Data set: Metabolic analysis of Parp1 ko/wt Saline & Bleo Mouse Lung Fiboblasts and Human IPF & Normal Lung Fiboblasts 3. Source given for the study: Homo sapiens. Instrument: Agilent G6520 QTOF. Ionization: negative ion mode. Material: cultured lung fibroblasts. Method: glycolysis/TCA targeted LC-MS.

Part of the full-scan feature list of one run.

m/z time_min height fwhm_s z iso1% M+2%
265.147 33.01 9.2e2 55 - - -
173.955 33.01 7.5e2 26 - - -
1031.007 33.01 7.1e2 15 - - -
330.919 33.01 5.5e2 7 - - -
242.217 33.01 5.2e2 17 - - -
174.992 33.03 9.3e2 18 - - -
347.009 33.05 7.1e2 14 - - -
725.507 33.05 6.9e2 20 - - -
599.101 33.05 6.8e2 13 - - -
388.130 33.05 5.5e2 15 - - -
909.054 33.05 5.0e2 46 - - -
250.040 33.06 9.0e2 32 - - -
258.917 33.06 8.5e2 27 - - -
1036.068 33.06 6.1e2 25 - - -
152.932 33.08 6.3e2 11 - - -
262.065 33.08 6.0e2 9 - - -
286.909 33.08 5.5e2 28 - - -
1080.012 33.08 4.8e2 45 - - -
195.031 33.10 8.1e2 9 - - -
249.974 33.10 7.5e2 34 - - -
271.084 33.11 9.3e2 34 - - -
726.522 33.11 5.5e2 20 - - -
840.006 33.11 5.4e2 23 - - -
150.934 33.13 1.0e3 32 - - -
135.033 33.13 5.2e2 14 - - -
242.177 33.15 5.4e2 13 - - -
1006.988 33.15 5.2e2 17 - - -
134.998 33.15 5.0e2 12 - - -
138.018 33.16 8.8e2 13 - - -
329.092 33.16 6.7e2 22 - - -
209.069 33.18 1.0e3 16 - - -
1031.020 33.18 8.4e2 20 1 52 -
305.247 33.18 7.2e2 28 - - -
593.977 33.18 6.4e2 8 - - -
469.946 33.18 5.5e2 27 - - -
345.090 33.20 1.1e3 41 - - -
608.105 33.20 7.8e2 19 2 62 -
1177.240 33.20 5.8e2 7 - - -
325.018 33.21 8.6e2 9 - - -
976.003 33.21 8.2e2 5 - - -
303.231 33.21 6.7e2 36 - - -
937.973 33.21 5.1e2 4 - - -
437.103 33.21 5.1e2 29 - - -
935.958 33.23 9.7e2 6 - - -
357.929 33.23 8.8e2 116 - - -
285.268 33.23 6.9e2 13 - - -
960.982 33.23 6.7e2 21 - - -
828.992 33.23 6.7e2 23 - - -
723.491 33.23 6.7e2 22 - - -
299.003 33.25 8.9e2 16 - - -
262.061 33.25 8.2e2 22 - - -
225.078 33.25 7.8e2 58 - - -
984.987 33.25 6.4e2 19 - - -
130.088 33.26 7.0e2 15 - - -
293.174 33.26 6.1e2 12 - - -
357.926 33.28 7.0e2 13 - - -
1006.978 33.28 6.1e2 90 - - -
176.895 33.31 9.1e2 55 - - -
112.986 33.31 5.1e2 20 - - -
196.906 33.31 4.9e2 7 - - -
192.955 33.33 6.4e2 29 - - -
135.002 33.33 5.7e2 6 - - -
387.019 33.33 5.1e2 8 - - -
999.015 33.35 7.6e2 43 - - -
1005.009 33.35 5.8e2 92 - - -
158.125 33.35 5.4e2 10 - - -
277.046 33.35 5.0e2 10 - - -
1177.244 33.35 4.9e2 6 - - -
258.921 33.36 9.3e2 43 - - -
1008.005 33.36 9.3e2 12 - - -
1046.006 33.38 7.8e2 32 - - -
828.982 33.38 5.8e2 13 - - -
196.902 33.38 4.8e2 12 - - -
299.000 33.40 9.0e2 73 - - -
177.041 33.40 8.7e2 9 - - -
250.039 33.40 7.5e2 15 - - -
709.941 33.40 6.3e2 14 - - -
286.100 33.41 5.5e2 23 - - -
316.061 33.43 8.4e2 43 - - -
272.882 33.43 5.2e2 7 - - -
269.246 33.44 8.4e2 51 - - -
197.806 33.44 7.9e2 29 - - -
357.931 33.44 6.7e2 13 - - -
724.486 33.44 6.1e2 25 - - -
279.230 33.44 5.5e2 45 - - -
158.083 33.44 5.2e2 18 - - -
232.922 33.46 9.9e2 14 - - -
225.076 33.46 7.4e2 6 - - -
117.928 33.46 5.4e2 9 - - -
177.038 33.49 9.8e2 7 - - -
423.091 33.49 7.4e2 81 - - -
329.089 33.49 6.7e2 15 - - -
985.000 33.49 5.7e2 15 - - -
339.023 33.49 5.1e2 4 - - -
195.032 33.51 8.6e2 32 - - -
253.019 33.51 5.6e2 9 - - -
608.096 33.51 5.5e2 18 - - -
347.087 33.51 5.4e2 16 - - -
449.098 33.51 5.1e2 27 - - -
174.986 33.53 8.6e2 10 - - -
